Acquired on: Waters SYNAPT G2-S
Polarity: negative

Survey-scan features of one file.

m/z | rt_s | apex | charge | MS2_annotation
217.016 | 178 | 1.7e4 | - |
195.064 | 178 | 7.1e3 | - |
397.144 | 178 | 5.8e3 | - |
373.108 | 181 | 5.2e4 | 1 |
359.130 | 181 | 2.6e4 | 1 |
557.050 | 181 | 1.2e4 | - |
227.127 | 181 | 4.9e3 | - |
183.101 | 181 | 3.9e3 | - |
569.120 | 181 | 2.8e3 | - |
412.099 | 181 | 2.7e3 | - |
325.089 | 181 | 2.7e3 | - |
375.124 | 186 | 7.6e4 | 1 |
403.191 | 186 | 3.9e4 | 1 |
401.137 | 186 | 3.4e4 | 1 |
255.133 | 186 | 2.7e4 | 1 |
447.215 | 186 | 1.9e4 | 1 |
397.106 | 186 | 1.7e4 | - |
368.075 | 186 | 1.1e4 | - |
145.061 | 186 | 7.5e3 | - |
165.055 | 186 | 6.0e3 | - |
445.200 | 186 | 4.8e3 | - |
415.154 | 186 | 3.9e3 | - |
263.101 | 186 | 3.2e3 | - |
221.078 | 186 | 3.1e3 | - |
335.129 | 186 | 3.1e3 | - |
287.146 | 186 | 2.7e3 | - |
185.081 | 189 | 9.9e4 | - | C9H13O4-
427.190 | 189 | 4.3e4 | 1 |
459.143 | 189 | 2.7e4 | 1 |
401.175 | 189 | 2.3e4 | - |
343.135 | 189 | 1.1e4 | - |
206.081 | 189 | 8.2e3 | - |
432.225 | 189 | 5.4e3 | - |
331.118 | 189 | 4.0e3 | - |
495.177 | 189 | 3.5e3 | - |
178.050 | 189 | 3.4e3 | 1 |
333.151 | 189 | 2.7e3 | - |
372.107 | 194 | 5.6e4 | - |
212.001 | 194 | 1.9e4 | 1 |
219.122 | 194 | 1.7e4 | - |
478.164 | 194 | 1.6e4 | - |
239.089 | 194 | 9.9e3 | - |
357.114 | 194 | 8.2e3 | - |
349.146 | 194 | 7.7e3 | - |
491.147 | 194 | 4.2e3 | - |
181.086 | 194 | 4.1e3 | - |
445.165 | 194 | 3.6e3 | - |
443.185 | 194 | 2.5e3 | 1 |
162.023 | 194 | 2.4e3 | - |
321.152 | 198 | 2.1e4 | - |
267.132 | 198 | 1.1e4 | 1 |
341.120 | 198 | 7.3e3 | - |
333.134 | 198 | 4.4e3 | - |
381.112 | 198 | 4.3e3 | - |
201.112 | 198 | 3.9e3 | - |
429.131 | 198 | 2.8e3 | - |
405.114 | 198 | 2.7e3 | - |
389.138 | 198 | 2.5e3 | - |
439.154 | 203 | 1.1e5 | 1 |
363.161 | 203 | 5.1e4 | 1 |
236.091 | 203 | 2.5e4 | - |
441.167 | 203 | 1.0e4 | 1 |
243.122 | 203 | 5.8e3 | - |
507.140 | 203 | 5.0e3 | - |
539.240 | 203 | 4.7e3 | - |
431.146 | 203 | 4.7e3 | - |
405.170 | 203 | 4.2e3 | - |
425.136 | 203 | 3.5e3 | - |
285.131 | 203 | 3.5e3 | - |
259.026 | 203 | 3.3e3 | 1 |
431.221 | 206 | 1.9e4 | - |
335.149 | 206 | 1.7e4 | - |
477.168 | 206 | 7.1e3 | - |
245.047 | 210 | 9.4e4 | - |
361.145 | 210 | 2.8e4 | 1 |
459.143 | 210 | 2.2e4 | - |
449.195 | 210 | 2.0e4 | - |
429.205 | 210 | 2.0e4 | 1 |
403.155 | 210 | 1.6e4 | 1 |
393.059 | 210 | 8.9e3 | - |
481.124 | 210 | 7.0e3 | - |
471.178 | 210 | 6.1e3 | 1 |
253.105 | 210 | 5.8e3 | - |
453.168 | 210 | 5.7e3 | - |
447.179 | 210 | 4.3e3 | - |
497.191 | 210 | 2.6e3 | - |
303.105 | 210 | 2.5e3 | - |
248.094 | 214 | 6.1e4 | - |
197.081 | 214 | 4.0e4 | - | C10H13O4-
219.062 | 214 | 2.4e4 | 1 |
385.181 | 214 | 1.2e4 | - |
425.174 | 214 | 1.1e4 | 1 |
153.092 | 214 | 1.1e4 | - |
385.144 | 214 | 5.5e3 | - |
407.059 | 214 | 4.2e3 | - |
185.081 | 214 | 4.1e3 | - |
411.196 | 214 | 2.5e3 | - |
269.148 | 218 | 3.7e4 | - |
387.196 | 218 | 3.5e4 | 1 |
229.016 | 218 | 1.5e4 | - |
141.091 | 218 | 5.6e3 | - |
455.181 | 218 | 4.8e3 | - |
245.137 | 218 | 4.2e3 | - |
523.193 | 218 | 4.1e3 | - |
281.137 | 218 | 2.8e3 | - |
347.166 | 218 | 2.4e3 | - |
243.121 | 223 | 1.5e4 | - |
207.062 | 223 | 1.3e4 | - |
265.103 | 223 | 4.7e3 | - |
383.127 | 226 | 1.3e4 | 1 |
399.160 | 226 | 1.2e4 | - |
343.135 | 226 | 1.0e4 | 1 |
531.162 | 226 | 9.5e3 | - |
381.113 | 226 | 8.1e3 | - |
281.031 | 226 | 2.4e3 | - |
171.102 | 226 | 2.4e3 | - |
447.215 | 231 | 8.2e3 | 1 |
383.165 | 231 | 6.9e3 | - |
222.972 | 231 | 5.6e3 | - |
229.143 | 231 | 5.2e3 | - |
335.130 | 231 | 4.1e3 | - |
239.127 | 231 | 2.6e3 | - |
385.163 | 234 | 1.1e5 | - |
459.142 | 234 | 3.9e4 | 1 |
481.124 | 234 | 1.5e4 | 1 |
241.106 | 234 | 1.1e4 | 1 |
263.088 | 234 | 8.9e3 | - |
387.161 | 234 | 7.8e3 | 1 |
197.117 | 234 | 6.2e3 | - |
473.121 | 234 | 5.8e3 | 1 |
453.148 | 234 | 5.1e3 | - |
377.140 | 234 | 4.8e3 | 1 |
283.115 | 234 | 4.2e3 | - |
441.169 | 234 | 2.6e3 | - |
359.130 | 238 | 5.8e4 | 1 |
183.102 | 238 | 3.1e4 | 1 |
175.024 | 238 | 2.0e4 | - |
457.127 | 238 | 2.0e4 | 1 |
427.115 | 238 | 1.7e4 | - |
449.195 | 238 | 7.5e3 | - |
479.108 | 238 | 7.3e3 | 1 |
555.233 | 238 | 5.0e3 | - |
247.153 | 238 | 4.5e3 | - |
245.137 | 238 | 3.7e3 | - |
495.102 | 238 | 3.5e3 | - |
499.209 | 238 | 3.0e3 | - |
289.162 | 238 | 2.4e3 | - |
389.211 | 243 | 6.8e3 | 1 |
541.254 | 243 | 3.5e3 | - |
479.220 | 243 | 2.6e3 | - |
401.175 | 246 | 3.1e4 | 1 |
447.085 | 246 | 1.2e4 | - |
383.165 | 246 | 8.2e3 | 1 |
469.161 | 246 | 5.1e3 | - |
469.067 | 246 | 4.6e3 | - |
477.224 | 246 | 3.2e3 | - |
265.104 | 251 | 5.2e3 | - |
399.123 | 251 | 4.0e3 | 1 |
343.080 | 251 | 2.5e3 | - |
394.090 | 254 | 1.3e4 | 1 |
481.234 | 254 | 1.2e4 | - |
361.145 | 254 | 9.7e3 | - |
447.178 | 254 | 7.0e3 | 1 |
375.160 | 254 | 3.3e3 | 1 |
345.150 | 259 | 1.6e5 | 1 |
187.096 | 259 | 8.8e4 | - |
209.078 | 259 | 3.8e4 | - | C9H14NaO4-
387.196 | 259 | 6.6e3 | - |
277.064 | 259 | 4.0e3 | - |
169.086 | 259 | 2.9e3 | - |
532.138 | 259 | 2.6e3 | - |
396.106 | 263 | 1.1e4 | - |
427.190 | 263 | 1.0e4 | - |
433.201 | 263 | 4.5e3 | - |
411.195 | 263 | 4.1e3 | - |
431.185 | 263 | 4.0e3 | - |
425.138 | 263 | 3.7e3 | - |
383.147 | 263 | 3.7e3 | - |
385.180 | 266 | 1.2e4 | 1 |
370.127 | 266 | 9.4e3 | 1 |
373.144 | 266 | 8.7e3 | - |
575.185 | 266 | 3.4e3 | - |
337.133 | 271 | 3.2e4 | - |
145.061 | 271 | 1.5e4 | - |
243.121 | 271 | 9.5e3 | - |
449.194 | 271 | 8.0e3 | 1 |
481.235 | 271 | 7.3e3 | - |
455.183 | 271 | 5.2e3 | - |
389.139 | 271 | 3.7e3 | 1 |
327.105 | 271 | 2.5e3 | - |
345.151 | 275 | 3.9e6 | 1 |
269.147 | 275 | 8.4e5 | 1 | C13H21N2O4-
691.303 | 275 | 7.3e5 | - |
361.144 | 275 | 2.7e4 | - |
445.072 | 275 | 1.3e4 | - |
716.292 | 275 | 5.7e3 | - |
285.131 | 275 | 4.2e3 | - |
405.170 | 279 | 3.8e5 | - |
485.158 | 279 | 4.3e4 | - |
427.151 | 279 | 3.5e4 | - |
245.137 | 279 | 1.5e4 | - |
445.200 | 279 | 8.9e3 | 1 |
361.181 | 279 | 8.4e3 | - |
398.122 | 279 | 3.0e3 | - |
227.127 | 279 | 2.7e3 | - |
425.138 | 283 | 1.1e4 | - |
201.021 | 283 | 7.7e3 | - |
385.163 | 283 | 6.3e3 | - |
285.167 | 283 | 3.1e3 | - |
383.148 | 288 | 2.0e4 | - |
269.137 | 288 | 1.7e4 | - |
363.161 | 288 | 6.0e3 | 1 |
385.144 | 288 | 5.0e3 | 1 |
217.016 | 288 | 4.0e3 | - |
495.136 | 288 | 2.4e3 | - |
267.121 | 291 | 6.2e3 | - |
549.107 | 291 | 5.2e3 | - |
521.178 | 291 | 4.5e3 | - |
372.108 | 291 | 4.1e3 | - |
403.108 | 291 | 3.8e3 | - |
345.151 | 295 | 1.6e6 | 1 |
413.137 | 295 | 9.9e4 | 1 |
481.123 | 295 | 1.0e4 | 1 |
429.189 | 295 | 9.9e3 | - |
445.073 | 295 | 5.4e3 | - |
199.097 | 295 | 4.8e3 | - |
429.103 | 295 | 4.6e3 | - |
490.069 | 295 | 3.0e3 | 1 |
494.046 | 295 | 2.7e3 | - |
389.086 | 300 | 6.1e4 | 1 |
411.067 | 300 | 1.0e4 | - |
383.165 | 300 | 4.0e3 | 1 |
543.271 | 303 | 1.7e4 | - |
283.116 | 303 | 6.1e3 | - |
387.196 | 303 | 5.2e3 | 1 |
174.955 | 303 | 4.0e3 | - |
185.117 | 303 | 3.9e3 | - |
611.257 | 303 | 3.5e3 | - |
398.122 | 308 | 1.3e4 | 1 |
381.132 | 308 | 8.3e3 | - |
338.066 | 308 | 8.1e3 | - |
335.073 | 308 | 3.3e3 | - |
514.227 | 308 | 3.2e3 | - |
219.063 | 308 | 3.2e3 | - |
535.205 | 308 | 2.9e3 | - |
345.151 | 311 | 2.8e5 | 1 |
243.122 | 311 | 3.4e4 | 1 |
413.137 | 311 | 3.0e4 | 1 |
425.175 | 311 | 2.6e4 | 1 |
265.103 | 311 | 1.6e4 | 1 | C12H18NaO5-
199.133 | 311 | 1.4e4 | - |
361.145 | 311 | 8.5e3 | 1 |
455.148 | 311 | 6.8e3 | - |
433.201 | 311 | 4.4e3 | - |
481.122 | 311 | 4.4e3 | - |
493.160 | 311 | 4.3e3 | 1 |
229.016 | 311 | 3.1e3 | - |
549.108 | 311 | 2.4e3 | - |
273.168 | 316 | 6.3e3 | - |
263.126 | 316 | 5.1e3 | - |
413.212 | 316 | 4.0e3 | - |
477.096 | 320 | 3.6e4 | 1 |
499.077 | 320 | 1.0e4 | 1 |
155.107 | 320 | 3.0e3 | - |
385.181 | 323 | 6.6e3 | 1 |
447.216 | 323 | 4.9e3 | - |
407.186 | 323 | 3.5e3 | - |
396.106 | 323 | 3.4e3 | - |
342.097 | 328 | 1.4e4 | - |
405.170 | 328 | 9.3e3 | - |
485.158 | 328 | 4.5e3 | - |
285.041 | 328 | 3.6e3 | - |
112.985 | 328 | 2.6e3 | - |
145.930 | 328 | 2.6e3 | 1 |
141.092 | 328 | 2.6e3 | - |
409.180 | 331 | 1.3e4 | 1 |
383.165 | 331 | 7.1e3 | - |
477.166 | 331 | 2.5e3 | - |
473.137 | 336 | 7.8e4 | - |
199.096 | 336 | 9.0e3 | 1 |
539.239 | 336 | 5.7e3 | - |
185.117 | 336 | 4.0e3 | - |
439.154 | 339 | 8.7e5 | 1 |
461.135 | 339 | 1.5e5 | 1 |
543.271 | 339 | 9.0e4 | - |
339.104 | 339 | 1.0e4 | - |
445.183 | 339 | 7.4e3 | - |
383.129 | 339 | 2.8e3 | - |
377.176 | 344 | 1.5e4 | 1 |
239.000 | 344 | 1.2e4 | - | C10H7O5S-
221.078 | 344 | 9.1e3 | - |
449.195 | 344 | 6.3e3 | - |
155.107 | 344 | 4.9e3 | - |
399.159 | 344 | 4.3e3 | - |
383.165 | 348 | 2.2e4 | 1 |
400.137 | 348 | 1.1e4 | - |
401.139 | 348 | 5.8e3 | - |
375.160 | 348 | 3.9e3 | 1 |
347.166 | 351 | 4.6e4 | - |
473.230 | 351 | 2.3e4 | - |
450.169 | 351 | 1.7e4 | - |
427.154 | 351 | 9.4e3 | - |
385.144 | 351 | 7.7e3 | 1 |
415.152 | 351 | 5.7e3 | - |
541.215 | 351 | 3.5e3 | - |
273.131 | 351 | 2.6e3 | - |
283.115 | 356 | 1.3e5 | - |
198.112 | 356 | 4.0e4 | - |
239.126 | 356 | 3.1e4 | - |
443.167 | 356 | 1.7e4 | - |
243.121 | 356 | 1.2e4 | - |
199.132 | 356 | 3.7e3 | - |
265.104 | 356 | 3.5e3 | - |
253.105 | 356 | 3.0e3 | - |
541.255 | 360 | 5.4e5 | 1 |
345.151 | 360 | 6.1e4 | - |
609.240 | 360 | 4.1e4 | 1 |
387.160 | 360 | 2.3e4 | 1 |
385.181 | 360 | 1.5e4 | - |
527.275 | 360 | 6.8e3 | - |
413.137 | 360 | 5.5e3 | - |
449.195 | 360 | 5.4e3 | - |
537.224 | 360 | 5.1e3 | - |
477.225 | 360 | 5.0e3 | - |
409.142 | 360 | 4.6e3 | 1 |
245.137 | 360 | 4.3e3 | - |
461.195 | 360 | 3.4e3 | - |
349.145 | 360 | 2.7e3 | - |
317.120 | 364 | 5.0e4 | 1 |
445.200 | 364 | 4.5e4 | 1 |
381.132 | 364 | 1.3e4 | - |
361.145 | 364 | 1.2e4 | 1 |
223.132 | 364 | 5.9e3 | - |
281.100 | 364 | 4.5e3 | - |
263.126 | 364 | 3.6e3 | - |
448.155 | 364 | 3.2e3 | - |
269.173 | 364 | 2.6e3 | - |
363.198 | 364 | 2.6e3 | - |
346.164 | 364 | 2.5e3 | - |
452.185 | 368 | 2.0e5 | - |
411.195 | 368 | 1.2e5 | 1 |
383.147 | 368 | 9.6e4 | 1 |
431.221 | 368 | 8.8e4 | 1 |
201.112 | 368 | 3.8e4 | - |
439.153 | 368 | 3.3e4 | 1 |
411.159 | 368 | 1.7e4 | 1 |
523.245 | 368 | 1.3e4 | - |
407.185 | 368 | 1.3e4 | 1 |
223.094 | 368 | 1.1e4 | - |
387.196 | 368 | 1.0e4 | 1 |
479.181 | 368 | 9.7e3 | - |
246.073 | 368 | 9.4e3 | 2 |
389.211 | 368 | 8.6e3 | - |
453.167 | 368 | 7.1e3 | 1 |
499.207 | 368 | 6.6e3 | - |
403.154 | 368 | 5.7e3 | - |
471.214 | 368 | 4.7e3 | - |
475.210 | 368 | 3.9e3 | 1 |
425.137 | 368 | 3.8e3 | - |
445.164 | 368 | 3.4e3 | - |
455.186 | 368 | 3.1e3 | - |
429.187 | 368 | 3.0e3 | 1 |
539.239 | 373 | 1.7e6 | 1 |
431.185 | 373 | 3.6e4 | 1 |
607.225 | 373 | 3.0e4 | - |
447.216 | 373 | 5.1e3 | 1 |
185.117 | 373 | 3.4e3 | - |
425.175 | 376 | 6.3e4 | 1 |
389.176 | 376 | 2.5e4 | 1 |
267.121 | 376 | 1.5e4 | - |
548.297 | 376 | 9.3e3 | - |
527.275 | 376 | 8.0e3 | 1 |
503.240 | 376 | 7.4e3 | - |
363.161 | 376 | 6.5e3 | - |
235.093 | 376 | 4.1e3 | - |
213.148 | 376 | 2.9e3 | - |
541.254 | 380 | 7.0e5 | - |
525.260 | 380 | 7.0e4 | 1 |
327.141 | 380 | 4.9e4 | 1 |
483.251 | 380 | 4.7e4 | 1 |
213.112 | 380 | 1.8e4 | - |
273.168 | 380 | 1.1e4 | - |
459.197 | 380 | 3.2e3 | - |
295.162 | 380 | 3.1e3 | - |
538.225 | 380 | 2.5e3 | - |
481.236 | 385 | 5.1e5 | 1 |
352.081 | 385 | 2.2e5 | 1 |
462.169 | 385 | 1.2e5 | 1 |
319.136 | 385 | 4.0e4 | - |
469.163 | 385 | 2.6e4 | - |
341.120 | 385 | 2.2e4 | - |
549.221 | 385 | 1.9e4 | - |
437.174 | 385 | 1.5e4 | - |
507.199 | 385 | 1.4e4 | 1 |
293.136 | 385 | 1.0e4 | - |
511.245 | 385 | 9.3e3 | - |
273.130 | 385 | 8.5e3 | - |
165.091 | 385 | 8.1e3 | - |
530.154 | 385 | 7.6e3 | - |
823.356 | 385 | 7.6e3 | - |
